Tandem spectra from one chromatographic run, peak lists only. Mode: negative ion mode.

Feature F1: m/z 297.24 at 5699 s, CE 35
253.2530 = 100
182.9391 = 95
279.2299 = 76
197.0267 = 19
225.2413 = 12
184.0455 = 11
237.2265 = 6
212.1049 = 5
262.0498 = 5
261.2816 = 5
198.0029 = 4
181.0938 = 4
169.8848 = 4

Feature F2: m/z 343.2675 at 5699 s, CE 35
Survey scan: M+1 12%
325.3726 = 100
285.1949 = 5
327.2036 = 5
311.2718 = 4
307.3015 = 4
299.1862 = 3

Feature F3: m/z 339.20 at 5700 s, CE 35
321.2884 = 100
183.0743 = 50
323.2319 = 19
271.3363 = 11
295.3010 = 9
184.0540 = 9
169.8510 = 6
277.3122 = 5
197.0563 = 4
303.2182 = 4
311.3278 = 3
197.9643 = 3

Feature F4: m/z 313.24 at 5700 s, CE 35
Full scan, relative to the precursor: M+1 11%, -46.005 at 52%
294.8101 = 100
184.9261 = 51
269.2373 = 38
267.2889 = 33
297.2317 = 21
183.1976 = 15
277.2641 = 12
222.1278 = 10
213.1015 = 10
241.3063 = 8
186.9915 = 8
170.1563 = 6
197.1475 = 6
186.0432 = 6
269.9797 = 6
233.1283 = 6
194.9630 = 6
256.1266 = 6

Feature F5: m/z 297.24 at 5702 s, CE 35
182.9867 = 100
279.2688 = 67
225.2301 = 22
183.9826 = 18
233.0683 = 11
261.9924 = 10
197.0857 = 8
236.9573 = 5
209.2020 = 5
223.1804 = 4
235.2362 = 4
170.0979 = 3
226.1151 = 3
96.9856 = 3

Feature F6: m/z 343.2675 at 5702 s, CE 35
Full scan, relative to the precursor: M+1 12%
325.2628 = 100
311.3698 = 16
327.3190 = 10
307.1612 = 6
255.2385 = 4
283.1202 = 4

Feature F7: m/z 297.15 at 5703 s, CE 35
253.2651 = 100
279.2732 = 80
183.0099 = 77
184.0220 = 19
197.0763 = 12
171.2188 = 9
198.1123 = 7
233.2160 = 6
251.2319 = 6
225.1535 = 5
211.9739 = 5
236.9734 = 4
261.9002 = 4
235.1767 = 4

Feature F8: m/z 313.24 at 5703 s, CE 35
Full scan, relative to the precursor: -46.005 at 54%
295.2378 = 100
269.1769 = 52
294.3469 = 36
185.0103 = 24
253.1721 = 23
249.1691 = 18
185.9878 = 17
170.0508 = 14
239.2515 = 10
197.1299 = 10
297.2611 = 7
184.0430 = 7
200.1472 = 6
277.0828 = 5
255.1529 = 5
198.8645 = 5
278.8181 = 5
168.9657 = 4

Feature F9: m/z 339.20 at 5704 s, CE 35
321.2109 = 100
183.0806 = 69
183.9819 = 13
271.2899 = 12
323.3383 = 10
295.1221 = 7
196.8398 = 7
239.2770 = 6
169.9267 = 5
225.2722 = 5

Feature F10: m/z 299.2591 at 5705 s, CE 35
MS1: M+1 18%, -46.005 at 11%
281.2698 = 100
253.2410 = 63
282.1412 = 14
283.2185 = 9
237.2129 = 7
263.1678 = 6
227.1670 = 6
239.1376 = 5
171.1638 = 5
241.2101 = 3

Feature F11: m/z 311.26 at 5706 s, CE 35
293.3223 = 100
183.0087 = 89
169.0552 = 35
197.0644 = 17
184.0412 = 16
267.3084 = 13
247.2702 = 7
249.2805 = 6
198.1502 = 5
239.1765 = 4

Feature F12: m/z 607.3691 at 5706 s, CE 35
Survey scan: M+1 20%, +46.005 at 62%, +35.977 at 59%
341.2630 = 100
589.2469 = 79
323.1305 = 41
571.5059 = 16
575.4563 = 15
434.1137 = 15
590.9591 = 14
547.7864 = 14
329.2999 = 10
311.1249 = 10
546.9827 = 9
563.3524 = 9
378.8171 = 8
351.0977 = 8
355.0524 = 8
361.0386 = 8
537.9400 = 8
549.6180 = 8

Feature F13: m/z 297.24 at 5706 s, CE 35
182.9534 = 100
279.2284 = 73
184.0565 = 14
196.9860 = 12
225.2263 = 11
213.1517 = 11
261.9776 = 9
170.0508 = 8
252.2245 = 7
197.9381 = 6
226.0830 = 6
261.2297 = 4
211.1462 = 3
235.1700 = 3
281.1280 = 3
170.9290 = 3
234.2089 = 3

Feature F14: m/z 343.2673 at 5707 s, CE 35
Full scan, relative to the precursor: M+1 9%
325.2697 = 100
327.3424 = 8
311.2885 = 6

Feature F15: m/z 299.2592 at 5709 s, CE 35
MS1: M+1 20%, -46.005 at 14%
281.3468 = 100
283.1272 = 11
185.1315 = 8
263.2232 = 8
280.2994 = 5
240.9608 = 5
225.2079 = 4
267.0697 = 4
155.0755 = 4
199.0122 = 3

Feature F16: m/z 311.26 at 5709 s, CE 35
293.3525 = 100
182.9681 = 81
169.0527 = 28
184.0214 = 13
267.3236 = 8
239.1370 = 5
197.0004 = 4
265.1679 = 3
225.0483 = 3
249.1963 = 3

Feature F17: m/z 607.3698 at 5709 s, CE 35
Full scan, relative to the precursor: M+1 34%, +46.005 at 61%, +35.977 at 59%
341.2399 = 100
283.2975 = 68
589.1548 = 36
323.0621 = 34
590.0665 = 17
598.2811 = 15
563.5684 = 15
571.3414 = 15
329.1719 = 13
545.2619 = 11
572.5916 = 10
179.0016 = 10
534.1367 = 9
324.9688 = 8
368.1851 = 8
493.5829 = 7
510.8602 = 7
481.5139 = 5

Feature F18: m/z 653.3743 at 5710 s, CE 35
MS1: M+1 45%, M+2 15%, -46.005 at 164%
607.4052 = 100
636.2027 = 22
599.3536 = 15
387.2932 = 14
521.1288 = 13
593.2687 = 13
573.4656 = 10
381.2359 = 9
314.0496 = 8
571.0170 = 8
617.4540 = 6
596.1733 = 5
469.7852 = 5
367.1287 = 5
384.6699 = 4
276.0025 = 4
525.2130 = 4

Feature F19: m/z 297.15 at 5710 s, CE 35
253.2693 = 100
183.0779 = 62
279.2941 = 48
198.1662 = 9
197.0532 = 8
261.8948 = 6
183.9700 = 6
235.2837 = 5
233.2684 = 5
212.0632 = 3

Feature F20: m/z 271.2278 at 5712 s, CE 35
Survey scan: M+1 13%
253.2275 = 100
225.2864 = 45
255.1755 = 23
227.1006 = 20
92.9143 = 6
204.7842 = 6
210.2434 = 6
242.9779 = 4
174.9255 = 4
193.2123 = 4
156.9473 = 4
142.9497 = 3

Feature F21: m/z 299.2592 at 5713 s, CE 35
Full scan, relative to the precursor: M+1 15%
281.2338 = 100
253.2596 = 51
255.2758 = 13
282.1503 = 7
141.0692 = 6
185.0181 = 6
237.2868 = 5
282.9795 = 5
279.2819 = 4
225.0562 = 3
199.0606 = 3

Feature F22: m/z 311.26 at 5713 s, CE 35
293.2631 = 100
182.9595 = 60
169.1131 = 38
184.0699 = 12
196.9899 = 6
267.2342 = 6
249.2249 = 5
247.2314 = 5
198.1301 = 4
212.1604 = 3
240.2623 = 3

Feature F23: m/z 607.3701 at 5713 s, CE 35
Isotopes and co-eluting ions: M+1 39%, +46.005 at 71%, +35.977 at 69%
341.1793 = 100
323.1515 = 30
589.1968 = 22
549.5178 = 13
587.7034 = 12
571.2902 = 9
324.8193 = 7
547.4172 = 7
535.7609 = 6
572.7933 = 6
297.3725 = 5
516.5965 = 4
575.2615 = 4
563.0266 = 3

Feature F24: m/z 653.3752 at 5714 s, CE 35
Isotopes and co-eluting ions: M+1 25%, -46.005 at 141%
607.2770 = 100
634.8334 = 20
617.4030 = 15
355.3201 = 11
638.6558 = 10
289.0748 = 10
619.4993 = 10
325.6816 = 10
415.3347 = 9
598.8990 = 9
483.3295 = 8
615.5026 = 8
597.5696 = 7
591.7761 = 7
314.0005 = 4
391.2744 = 4
388.4113 = 4
635.4584 = 4

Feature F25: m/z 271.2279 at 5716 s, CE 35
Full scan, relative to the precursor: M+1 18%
253.1592 = 100
227.2289 = 82
211.1155 = 27
255.0948 = 8
179.1853 = 7
241.1619 = 7
197.2325 = 5
213.0620 = 5
198.8853 = 4
253.9541 = 4
138.8569 = 3

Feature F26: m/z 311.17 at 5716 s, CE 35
293.2649 = 100
182.9783 = 76
169.0566 = 49
184.0764 = 11
249.2337 = 10
197.0907 = 9
267.2471 = 9
198.0233 = 5
169.8610 = 4
247.2767 = 3

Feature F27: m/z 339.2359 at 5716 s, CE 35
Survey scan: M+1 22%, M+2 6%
321.2477 = 100
182.9273 = 54
323.3662 = 14
184.0854 = 13
271.2891 = 6
197.0406 = 4
295.0135 = 4

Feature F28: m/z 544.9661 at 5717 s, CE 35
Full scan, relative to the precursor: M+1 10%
481.0847 = 100
527.3571 = 6
526.5123 = 6
500.9380 = 4
339.3752 = 3

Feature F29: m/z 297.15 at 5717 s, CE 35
183.0471 = 100
184.0477 = 22
225.2422 = 16
233.2065 = 15
198.1090 = 11
169.9736 = 11
261.8243 = 11
196.8998 = 10
237.1120 = 7
265.0553 = 5
155.0407 = 4
268.2249 = 4
199.1296 = 3
190.8993 = 3
281.2018 = 3

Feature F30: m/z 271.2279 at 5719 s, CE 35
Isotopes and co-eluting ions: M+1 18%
253.0774 = 100
225.1815 = 48
227.1407 = 29
235.1604 = 16
255.1479 = 12
209.2126 = 11
191.0728 = 9
243.1104 = 7
165.0891 = 4
213.2178 = 3
241.1146 = 3

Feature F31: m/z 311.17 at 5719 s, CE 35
293.3171 = 100
183.0298 = 85
169.0369 = 43
183.9680 = 13
249.2474 = 5
247.2391 = 4
198.1366 = 4
197.1497 = 3

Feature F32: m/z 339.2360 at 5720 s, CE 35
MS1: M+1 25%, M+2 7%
321.3754 = 100
183.0149 = 59
323.2773 = 21
275.2867 = 7
183.9781 = 6
197.0890 = 6
277.3369 = 6
311.3154 = 5
295.2805 = 5
303.3463 = 3
240.0031 = 3

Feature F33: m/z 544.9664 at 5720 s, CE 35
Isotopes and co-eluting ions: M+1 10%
481.1167 = 100
527.2009 = 7
501.5975 = 3

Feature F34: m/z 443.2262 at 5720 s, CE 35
387.3431 = 100
425.2864 = 34
389.4342 = 21
399.4304 = 18
424.2369 = 18
353.3701 = 15
335.2932 = 13
178.8374 = 12
337.2045 = 10
295.1271 = 9
412.0168 = 9
292.9857 = 8
398.2118 = 8
390.2552 = 5
355.3965 = 5
383.0188 = 4
224.9772 = 4
363.1861 = 4

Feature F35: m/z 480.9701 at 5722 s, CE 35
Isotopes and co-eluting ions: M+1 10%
281.0299 = 100
331.0565 = 89
462.2902 = 38
463.2712 = 32
168.8557 = 31
219.0719 = 24
406.4101 = 24
445.5055 = 21
449.4477 = 19
435.3626 = 14
419.3810 = 11
338.8028 = 10
301.9810 = 9
444.3049 = 9
437.4919 = 8
331.9972 = 7
241.1450 = 6
215.2059 = 5

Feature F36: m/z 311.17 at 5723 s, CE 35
293.3602 = 100
182.9556 = 82
169.0621 = 30
183.9681 = 17
197.0457 = 8
267.2147 = 7
239.0117 = 6

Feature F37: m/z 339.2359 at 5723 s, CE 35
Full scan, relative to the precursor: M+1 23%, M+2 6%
321.2166 = 100
183.0701 = 66
323.3198 = 17
271.2952 = 13
197.2471 = 6
184.1236 = 5
277.3150 = 5
295.2777 = 4
211.0024 = 4

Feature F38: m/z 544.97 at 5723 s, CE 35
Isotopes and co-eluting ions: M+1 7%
481.0499 = 100
526.3372 = 6
527.3699 = 5
499.2213 = 3

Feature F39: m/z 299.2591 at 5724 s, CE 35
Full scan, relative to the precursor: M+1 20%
281.3018 = 100
253.2761 = 57
264.0117 = 12
141.1435 = 7

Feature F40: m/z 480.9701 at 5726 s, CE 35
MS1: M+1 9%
281.1581 = 100
331.0054 = 86
463.2721 = 61
169.0676 = 36
219.0086 = 26
462.4026 = 20
445.1665 = 13
420.4353 = 12
282.0538 = 11
434.7464 = 10
385.3240 = 10
442.2878 = 9
412.6544 = 9
437.4595 = 9
393.4599 = 8
368.3071 = 8
449.1949 = 8
444.2713 = 7

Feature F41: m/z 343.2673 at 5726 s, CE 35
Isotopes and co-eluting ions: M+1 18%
325.2988 = 100
311.2825 = 5
327.3896 = 4

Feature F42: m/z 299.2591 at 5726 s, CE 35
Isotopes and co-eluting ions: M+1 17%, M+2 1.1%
281.2047 = 100
282.3171 = 40
254.3005 = 25
256.1878 = 9
141.0662 = 9
255.0050 = 6
263.9384 = 5
283.3405 = 4
284.1376 = 4
261.8550 = 4
182.9734 = 3
270.0644 = 3

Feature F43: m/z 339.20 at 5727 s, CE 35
321.3023 = 100
183.0020 = 52
323.0591 = 19
183.8719 = 8
197.0101 = 6
295.1139 = 5
275.2122 = 5
198.0078 = 4
303.3600 = 4

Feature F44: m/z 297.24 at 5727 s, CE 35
253.2645 = 100
183.0068 = 61
279.2232 = 60
184.0142 = 11
233.2473 = 5
261.9300 = 5
281.1290 = 4
198.1043 = 4
239.1359 = 4
268.9915 = 3
261.2346 = 3

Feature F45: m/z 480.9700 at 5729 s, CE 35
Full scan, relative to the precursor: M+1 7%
280.9973 = 100
463.2932 = 48
331.0447 = 43
168.9520 = 36
462.3230 = 33
269.0493 = 21
218.9890 = 16
419.1847 = 14
458.0893 = 13
425.1795 = 12
445.2066 = 12
392.3840 = 11
390.3282 = 11
406.8154 = 11
435.3236 = 9
437.3741 = 9
395.3518 = 8
282.2296 = 8

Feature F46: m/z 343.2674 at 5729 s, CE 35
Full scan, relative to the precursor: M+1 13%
325.2659 = 100
311.3531 = 12
327.3291 = 5
299.0773 = 4
312.2728 = 4

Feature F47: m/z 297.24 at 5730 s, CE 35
253.2856 = 100
183.0282 = 90
279.2205 = 82
184.0216 = 13
197.1181 = 9
225.0997 = 6
213.1601 = 4
212.0787 = 4
262.0444 = 4
259.8585 = 4
198.0487 = 4
281.2250 = 4

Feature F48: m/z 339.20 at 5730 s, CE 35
321.3458 = 100
183.0250 = 51
271.3317 = 17
323.3583 = 12
197.1115 = 7
311.2665 = 6
184.0513 = 6
198.0950 = 3

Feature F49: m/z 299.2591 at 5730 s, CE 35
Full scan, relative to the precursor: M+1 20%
281.2966 = 100
253.2374 = 71
282.3394 = 69
254.2334 = 33
141.1745 = 8
155.1342 = 7
255.2844 = 5
228.1384 = 4
261.9920 = 3
199.1432 = 3
142.1328 = 3

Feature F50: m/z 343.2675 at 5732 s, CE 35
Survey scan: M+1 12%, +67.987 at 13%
325.2824 = 100
327.3629 = 12
312.6955 = 6
299.8716 = 5
298.9186 = 4

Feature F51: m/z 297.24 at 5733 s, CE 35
253.2635 = 100
182.9708 = 66
279.2362 = 65
184.0539 = 15
197.9643 = 11
197.0650 = 7
226.0564 = 6
235.1946 = 5
233.2248 = 4
239.2869 = 4
262.0056 = 4
170.0503 = 4
185.0627 = 3

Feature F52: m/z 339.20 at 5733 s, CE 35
321.3003 = 100
183.0190 = 59
271.2661 = 25
295.2264 = 15
184.0191 = 13
197.0068 = 11
239.1621 = 8
277.2654 = 7
275.3452 = 5
197.9895 = 5
225.1898 = 4
285.0643 = 4
170.0137 = 4

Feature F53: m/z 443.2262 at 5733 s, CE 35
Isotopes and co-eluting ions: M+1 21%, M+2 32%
387.3509 = 100
425.4113 = 36
388.4003 = 22
407.4054 = 20
293.1096 = 12
363.3950 = 10
371.1285 = 9
355.1489 = 8
318.2032 = 7
369.0016 = 7
331.2107 = 6
271.0615 = 5
335.2052 = 5
397.4808 = 5
185.9665 = 5
301.1058 = 5
297.3359 = 4
382.1847 = 4

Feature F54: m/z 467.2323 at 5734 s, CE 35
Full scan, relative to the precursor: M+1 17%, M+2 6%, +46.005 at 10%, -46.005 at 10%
449.3111 = 100
450.2847 = 40

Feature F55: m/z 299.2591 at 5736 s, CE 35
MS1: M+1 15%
281.2372 = 100
254.3039 = 14
255.2736 = 13
141.1719 = 7
184.9771 = 6
263.1345 = 6
227.2098 = 4

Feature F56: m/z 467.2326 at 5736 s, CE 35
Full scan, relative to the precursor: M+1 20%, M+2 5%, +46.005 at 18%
449.3366 = 100
450.3795 = 26

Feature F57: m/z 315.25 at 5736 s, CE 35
297.3199 = 100
271.1542 = 11
200.9733 = 7
187.1500 = 4
295.0946 = 4

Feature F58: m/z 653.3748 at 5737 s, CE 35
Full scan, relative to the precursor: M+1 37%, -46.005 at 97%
607.2895 = 100
609.1935 = 22
594.6604 = 17
635.6331 = 17
617.3381 = 14
537.4337 = 11
599.5967 = 11
399.1235 = 10
529.3006 = 10
567.3369 = 9
577.3967 = 9
597.3415 = 9
341.3398 = 8
387.7182 = 7
615.3517 = 6
523.4750 = 5
418.6978 = 5
310.8801 = 5

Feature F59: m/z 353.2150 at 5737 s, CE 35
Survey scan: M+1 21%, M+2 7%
335.2777 = 100
337.3228 = 26
259.1812 = 7
285.2979 = 6
183.0432 = 5
317.0354 = 5
310.3537 = 4
311.2330 = 4
309.3669 = 4
255.1153 = 3
277.1652 = 3

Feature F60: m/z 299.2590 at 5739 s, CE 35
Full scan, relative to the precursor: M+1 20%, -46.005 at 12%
281.2636 = 100
253.3058 = 54
282.9271 = 8
263.2974 = 8
185.0973 = 5
141.1740 = 4
143.1423 = 4
256.9533 = 4
222.9793 = 3
237.0993 = 3

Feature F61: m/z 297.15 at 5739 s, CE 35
253.2619 = 100
183.0298 = 73
279.2599 = 60
183.9810 = 20
225.1863 = 9
196.9643 = 8
197.9257 = 5
261.9233 = 5
226.0496 = 3

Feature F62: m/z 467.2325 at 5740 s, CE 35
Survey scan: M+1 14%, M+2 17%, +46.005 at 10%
449.3193 = 100
450.3957 = 35
451.4159 = 4

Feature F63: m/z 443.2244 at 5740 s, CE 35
387.4315 = 100
388.4798 = 21
425.3292 = 19
424.2287 = 18
389.4564 = 14
407.1853 = 14
426.3586 = 10
397.1374 = 10
340.9630 = 9
353.2942 = 8
335.3022 = 7
213.1821 = 6
355.6762 = 6
393.1609 = 5
372.4268 = 5
233.0542 = 5
400.2274 = 5
251.2371 = 4

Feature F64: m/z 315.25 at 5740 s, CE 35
297.2561 = 100
254.9617 = 4
299.0882 = 4
269.1061 = 3

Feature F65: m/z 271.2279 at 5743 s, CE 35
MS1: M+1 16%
253.2515 = 100
88.9433 = 33
227.2611 = 26
211.2440 = 17
199.1311 = 15
209.2105 = 8
177.0409 = 7
197.1499 = 7
183.1004 = 6
255.0525 = 6
256.8712 = 4
229.1850 = 4
235.1328 = 4
92.8614 = 4
169.2143 = 3

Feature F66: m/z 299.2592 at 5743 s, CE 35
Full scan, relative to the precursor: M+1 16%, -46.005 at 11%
253.2334 = 100
255.3120 = 53
263.1191 = 30
282.8062 = 22
254.2147 = 18
141.0368 = 16
185.1340 = 16
199.1112 = 15
261.9971 = 10
267.1561 = 7
239.1620 = 7
264.0148 = 5
279.0518 = 5
92.9690 = 5
155.1291 = 5
138.9918 = 4
251.2207 = 4
170.8794 = 3

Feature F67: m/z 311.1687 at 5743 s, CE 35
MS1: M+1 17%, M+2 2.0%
182.9833 = 100
293.0873 = 26
183.9163 = 15
197.1546 = 12
267.3079 = 9
247.1904 = 7
169.9903 = 6
211.2043 = 5
249.2339 = 5
253.1240 = 4
169.1081 = 4
198.1336 = 3
238.9995 = 3

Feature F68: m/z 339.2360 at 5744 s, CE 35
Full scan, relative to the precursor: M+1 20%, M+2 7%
321.2964 = 100
183.0545 = 54
323.2996 = 16
271.2042 = 14
169.9362 = 9
184.0416 = 6
245.1888 = 5
196.9900 = 5
295.2838 = 5
253.0640 = 3

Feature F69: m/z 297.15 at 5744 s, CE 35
183.0210 = 100
279.2652 = 88
184.0054 = 15
239.2244 = 9
198.0706 = 9
199.2462 = 8
211.9442 = 7
261.8011 = 7
233.2291 = 6
225.1982 = 5
197.0266 = 5
237.2613 = 5
235.1735 = 4
181.1422 = 4
190.9699 = 3
269.2991 = 3
251.1967 = 3

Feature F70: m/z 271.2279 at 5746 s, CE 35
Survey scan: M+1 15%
253.1410 = 100
89.0448 = 39
227.1371 = 22
255.1461 = 20
226.2553 = 13
212.8070 = 10
191.1175 = 6
205.2149 = 5
211.2081 = 5
131.0017 = 4
170.1516 = 4
243.1516 = 4
239.2646 = 3
200.1281 = 3

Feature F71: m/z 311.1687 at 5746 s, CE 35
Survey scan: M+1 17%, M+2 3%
182.9859 = 100
293.1340 = 33
184.0183 = 17
196.9976 = 11
267.3025 = 10
169.9904 = 8
247.2850 = 6
198.0326 = 6
249.2315 = 5
225.1292 = 4

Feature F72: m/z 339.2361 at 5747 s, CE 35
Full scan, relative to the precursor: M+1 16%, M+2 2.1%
321.2701 = 100
182.9872 = 39
323.2969 = 16
271.2875 = 14
295.2087 = 10
197.0356 = 8
184.0197 = 5
275.2057 = 4
212.0526 = 3

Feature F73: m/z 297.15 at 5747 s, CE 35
279.1937 = 100
183.0000 = 90
183.9286 = 31
225.1715 = 18
198.1711 = 12
237.2300 = 10
261.7538 = 9
239.0866 = 8
281.1867 = 7
197.0432 = 7
249.2326 = 5
209.1865 = 4

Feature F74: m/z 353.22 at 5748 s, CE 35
335.2695 = 100
337.2527 = 19
259.3041 = 15
309.1368 = 7
317.3716 = 6
285.2520 = 4
336.0354 = 4
295.3651 = 3

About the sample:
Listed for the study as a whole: food metagenome, blank sample
Mass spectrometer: LTQ-FT (Thermo Fisher Scientific)
This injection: food: Yogurt; organism: food metagenome
Project: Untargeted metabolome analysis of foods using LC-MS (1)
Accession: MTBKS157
